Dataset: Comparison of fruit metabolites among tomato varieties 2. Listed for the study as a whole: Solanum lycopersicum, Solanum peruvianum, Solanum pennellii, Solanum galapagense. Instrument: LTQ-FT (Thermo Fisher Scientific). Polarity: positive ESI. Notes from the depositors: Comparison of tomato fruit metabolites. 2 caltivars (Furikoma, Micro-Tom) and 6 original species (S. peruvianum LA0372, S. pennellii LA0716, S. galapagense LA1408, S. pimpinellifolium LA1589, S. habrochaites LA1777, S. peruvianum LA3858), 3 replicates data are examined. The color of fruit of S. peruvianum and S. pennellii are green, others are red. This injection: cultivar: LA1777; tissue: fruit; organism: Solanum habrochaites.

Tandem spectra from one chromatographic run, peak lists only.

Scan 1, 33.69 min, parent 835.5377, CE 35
373.2909(3.3) 472.2258(6.5) 473.3481(4.7) 674.1688(4.9) 681.9144(8.3) 682.6850(8.5) 696.2540(29.1) 696.9017(5.5) 739.1339(11.7) 744.0102(4.8) 752.7708(50.3) 753.4912(13.3) 786.0709(3.6) 791.4554(3.9) 793.8779(20.8) 794.6283(30.9) 803.0074(100.0) 804.0472(6.1) 812.3466(3.9) 817.4192(22.4) 818.2712(9.2) 826.0649(9.1)

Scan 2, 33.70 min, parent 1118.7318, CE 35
651.5332(45.8) 834.6317(31.5) 974.6898(47.1) 984.9580(73.9) 1018.6250(36.2) 1031.9702(34.0) 1032.5928(45.8) 1064.2162(100.0) 1100.4729(36.3) 1101.7993(91.9)

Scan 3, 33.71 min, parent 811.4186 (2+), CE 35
308.2530(4.3) 666.2476(14.2) 679.8879(8.5) 680.5128(48.1) 681.4333(4.7) 722.9587(9.2) 728.1863(4.4) 736.7930(100.0) 737.4761(34.1) 788.5806(21.5) 793.5877(10.2) 1066.5461(9.2) 1164.5524(7.9) 1165.5105(21.8) 1166.4148(6.4) 1221.6902(4.0) 1222.5303(6.7) 1223.5542(3.3)

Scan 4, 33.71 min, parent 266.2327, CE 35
166.1430(5.3) 167.0531(4.1) 173.9584(4.2) 201.9598(34.6) 238.0604(58.8) 249.0037(100.0)

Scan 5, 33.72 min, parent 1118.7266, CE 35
609.3048(12.1) 666.3719(7.2) 688.4230(29.2) 956.3739(35.3) 988.0101(26.9) 1030.5216(38.8) 1032.5177(10.5) 1037.9503(100.0) 1068.4363(26.7) 1086.0432(25.6) 1100.4280(78.7) 1101.3645(12.1)

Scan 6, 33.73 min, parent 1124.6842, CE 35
994.6624(3.7) 995.5465(6.5) 1038.6025(3.5) 1065.5825(30.4) 1066.5886(100.0) 1067.6620(4.2) 1096.5951(3.4) 1105.7885(8.9) 1106.6313(24.1)

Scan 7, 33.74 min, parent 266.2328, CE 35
166.0597(6.1) 167.1261(4.1) 174.0890(5.2) 202.0121(29.8) 237.9119(52.7) 249.1836(100.0)

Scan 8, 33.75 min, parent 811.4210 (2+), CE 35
666.2060(9.6) 666.9470(3.5) 680.2161(48.8) 680.9990(13.3) 722.7925(13.4) 723.4313(4.3) 728.0903(5.4) 736.4272(25.8) 737.1640(100.0) 788.4499(22.8) 793.6765(7.4) 802.1867(3.6) 1065.3906(4.0) 1066.4332(5.7) 1164.4636(7.8) 1165.5076(19.5) 1166.5179(5.7) 1222.4329(7.4)

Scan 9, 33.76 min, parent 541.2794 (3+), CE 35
491.2770(12.5) 497.8393(3.6) 509.7051(9.1) 525.7249(4.8) 679.9483(4.6) 736.5425(100.0)

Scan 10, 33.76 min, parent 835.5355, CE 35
472.3275(4.5) 509.3745(3.8) 583.4506(3.7) 673.7529(3.8) 682.2128(7.8) 687.8559(3.5) 696.1317(31.4) 696.9963(7.0) 738.7203(10.0) 744.2991(11.8) 752.3488(9.3) 752.9793(43.2) 753.9844(8.0) 781.3347(3.4) 794.1390(26.8) 795.0447(11.6) 802.9894(100.0) 803.9930(10.5) 812.5734(3.9) 817.3056(9.6) 818.2936(8.2) 825.7510(11.9)

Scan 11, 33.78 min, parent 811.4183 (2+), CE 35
308.2891(3.3) 666.2348(12.9) 667.0349(3.0) 680.2285(48.7) 681.0263(12.8) 723.0251(14.4) 728.0712(6.5) 736.9275(100.0) 737.9135(7.2) 788.3773(16.2) 789.0530(3.7) 793.5808(9.1) 1065.5616(3.6) 1066.5300(4.7) 1164.5648(7.5) 1165.5325(16.4) 1166.5664(4.5) 1222.5330(5.6)

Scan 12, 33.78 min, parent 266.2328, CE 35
138.0167(3.5) 166.1062(13.4) 167.1362(5.1) 174.0715(9.3) 202.0850(51.1) 237.9687(100.0) 249.2333(85.4)

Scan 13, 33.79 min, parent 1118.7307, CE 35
645.2974(24.3) 666.3770(17.3) 724.1005(30.1) 767.4584(30.3) 846.7389(61.0) 1000.2755(40.9) 1032.4673(100.0) 1068.5662(17.0) 1072.4727(39.1) 1085.2162(43.0) 1100.6410(15.4)

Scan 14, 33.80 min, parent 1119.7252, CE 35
336.3544(5.6) 371.4437(21.4) 485.3538(13.6) 607.1966(8.9) 655.3704(28.7) 659.5732(14.9) 663.0453(28.7) 705.1412(31.1) 745.3274(6.2) 749.1874(6.2) 783.9962(30.9) 796.2786(30.5) 828.5095(39.6) 833.6158(28.8) 875.6217(18.5) 895.5837(16.5) 917.5725(62.0) 943.5610(11.8) 989.2036(100.0) 1033.1521(46.4) 1091.8024(29.3) 1101.4922(8.5)

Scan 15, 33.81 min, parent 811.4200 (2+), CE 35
666.2099(11.3) 666.9134(5.7) 679.9443(13.3) 680.5768(55.3) 722.8145(12.8) 723.5115(3.7) 728.1127(5.9) 736.7632(100.0) 737.5364(31.7) 788.5979(28.1) 793.2643(6.1) 794.0557(10.9) 802.2473(4.3) 1065.4718(4.2) 1066.4138(9.8) 1164.5684(10.6) 1165.5205(19.4) 1166.6409(5.9) 1222.5012(8.9) 1223.4974(3.0)

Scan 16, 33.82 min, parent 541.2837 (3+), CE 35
491.3870(14.1) 509.6845(9.2) 525.5921(6.8) 736.5300(100.0) 737.4127(3.4)

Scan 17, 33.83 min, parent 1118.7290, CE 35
517.2777(55.1) 711.3922(19.7) 732.5320(35.5) 756.3123(16.4) 950.1505(9.1) 1032.3003(100.0) 1068.5278(21.7) 1072.6794(23.3) 1075.7881(8.9) 1082.5319(17.6) 1086.1526(50.5) 1086.7664(33.1) 1092.7224(36.5) 1099.9739(100.0) 1100.6598(30.4)

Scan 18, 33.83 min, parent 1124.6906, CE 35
995.7095(5.6) 1038.5358(3.6) 1065.7554(19.2) 1066.6162(100.0) 1067.6680(3.7) 1096.5916(3.3) 1106.5425(29.2)

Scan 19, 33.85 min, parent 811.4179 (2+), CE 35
666.2394(12.2) 666.8859(7.0) 680.2688(57.8) 680.9790(17.2) 722.9142(20.1) 728.1563(4.8) 736.7560(100.0) 737.4946(38.9) 788.2997(17.7) 789.0414(9.3) 793.5226(9.8) 794.4870(3.5) 802.1933(5.7) 995.5670(3.9) 1065.5427(4.1) 1066.5315(9.4) 1164.5208(5.7) 1165.5601(20.2) 1166.5371(8.8) 1221.5374(3.4) 1222.5237(8.1)

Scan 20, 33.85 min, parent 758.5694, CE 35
223.1425(9.7) 272.9197(11.1) 325.0500(9.3) 335.8878(19.7) 434.4599(21.5) 443.4161(13.9) 496.3593(89.4) 502.3470(100.0) 513.9385(14.0) 529.4316(32.8) 561.3143(24.4) 562.5109(18.1) 569.5375(28.4) 573.5218(68.2) 575.4965(11.1) 596.3442(9.7) 619.8444(25.2) 642.2800(24.7) 660.5923(22.0) 668.2173(11.2) 681.2930(24.0) 740.2474(30.6)

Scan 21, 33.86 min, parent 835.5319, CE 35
472.3413(11.6) 571.5219(6.5) 673.2249(4.0) 681.2672(4.5) 682.2007(13.8) 682.9207(6.9) 696.4483(45.5) 697.4086(7.0) 704.0842(5.0) 738.4009(5.3) 752.2667(6.7) 752.9332(60.0) 754.1236(10.0) 794.3150(56.2) 795.3614(6.5) 803.0033(100.0) 803.9622(18.9) 809.5799(4.7) 812.3817(5.4) 817.5383(25.6) 818.4274(6.0) 826.5044(6.7)

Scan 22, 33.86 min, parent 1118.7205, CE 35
379.0193(12.1) 567.4076(7.7) 616.9637(30.4) 682.4458(4.8) 809.5348(17.1) 875.6169(21.7) 885.4735(3.1) 898.9464(12.9) 903.4069(18.8) 943.1119(15.0) 989.3495(100.0) 1033.2318(25.5) 1037.8589(18.9) 1039.4884(12.1) 1066.2808(5.5) 1083.6654(21.2) 1101.5148(10.4)

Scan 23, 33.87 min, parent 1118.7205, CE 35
345.3708(46.9) 475.0482(29.3) 588.4727(40.3) 720.8215(44.5) 832.4802(12.3) 839.4965(40.7) 956.4524(77.8) 980.8496(13.3) 1030.4155(43.2) 1032.0596(27.8) 1060.5339(17.1) 1068.3317(57.1) 1086.5371(19.1) 1100.6790(100.0)

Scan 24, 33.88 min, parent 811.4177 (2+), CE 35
666.1287(13.0) 680.3947(55.1) 722.7739(10.6) 723.5784(3.0) 728.4808(3.2) 736.9196(100.0) 737.9417(4.7) 788.2834(14.4) 788.9012(4.0) 793.5878(10.4) 802.2130(4.1) 995.4636(3.6) 1065.5385(4.8) 1066.5201(3.4) 1164.5947(7.9) 1165.5469(13.5) 1166.4993(4.1) 1222.6135(6.5)

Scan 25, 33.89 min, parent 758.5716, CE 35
280.7684(20.4) 352.0817(9.6) 477.3274(9.3) 478.4569(70.3) 489.8277(8.5) 496.3587(100.0) 498.4437(16.1) 502.3868(31.3) 560.6212(8.6) 566.0695(10.6) 570.5045(11.4) 573.4258(35.9) 586.5833(7.8) 617.3522(22.8) 618.4442(12.5) 626.5232(24.7) 668.1288(19.0) 697.6049(7.7) 712.2693(15.4) 714.8669(8.3) 727.2969(16.8) 740.4088(80.0)

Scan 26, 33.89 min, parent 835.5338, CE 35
234.1684(4.5) 455.0809(5.9) 472.3730(7.0) 643.3523(5.8) 680.0698(4.4) 681.4351(8.0) 682.4180(17.5) 687.7679(5.3) 696.4884(75.0) 739.1130(21.0) 743.9327(11.1) 752.7513(84.9) 753.4922(46.3) 794.2902(96.3) 794.9919(18.6) 802.8454(100.0) 803.5707(60.5) 804.4830(4.6) 817.5344(31.3) 818.4838(6.6) 825.9030(10.8) 826.5942(18.6)

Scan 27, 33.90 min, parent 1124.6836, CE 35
994.7297(3.2) 995.6144(6.8) 1038.6051(4.1) 1065.7699(36.7) 1066.6207(100.0) 1067.6161(4.5) 1096.6111(4.3) 1105.6860(6.3) 1106.6084(24.9)

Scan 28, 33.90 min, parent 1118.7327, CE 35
609.3135(13.9) 764.5267(9.1) 918.2428(17.5) 938.6411(27.0) 999.4973(13.7) 1032.5201(7.9) 1068.5786(10.8) 1086.2090(100.0) 1100.6866(15.7)

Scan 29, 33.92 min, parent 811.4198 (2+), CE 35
666.2233(14.4) 680.2341(45.8) 681.0068(16.1) 722.9267(11.7) 736.7628(100.0) 737.5469(37.1) 788.2715(12.4) 788.9471(8.5) 793.3796(4.6) 794.2262(5.2) 802.1574(5.1) 1065.2740(3.3) 1066.4868(7.2) 1164.5046(6.0) 1165.4650(16.6) 1166.5880(5.0) 1221.6085(3.1) 1222.5746(7.3) 1223.6718(3.1)

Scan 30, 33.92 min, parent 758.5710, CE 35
239.9776(8.6) 281.1143(21.0) 356.2535(13.0) 358.8326(10.0) 449.0941(14.8) 478.3948(30.5) 486.3886(14.6) 496.4106(67.3) 501.5989(17.5) 502.5652(100.0) 541.9660(13.8) 566.9118(28.3) 573.5067(66.5) 579.3677(15.2) 581.5038(29.2) 603.1429(9.7) 715.2932(10.3) 717.0533(15.4) 722.2319(8.6) 723.1823(8.2) 738.1708(18.3) 740.1717(39.2)
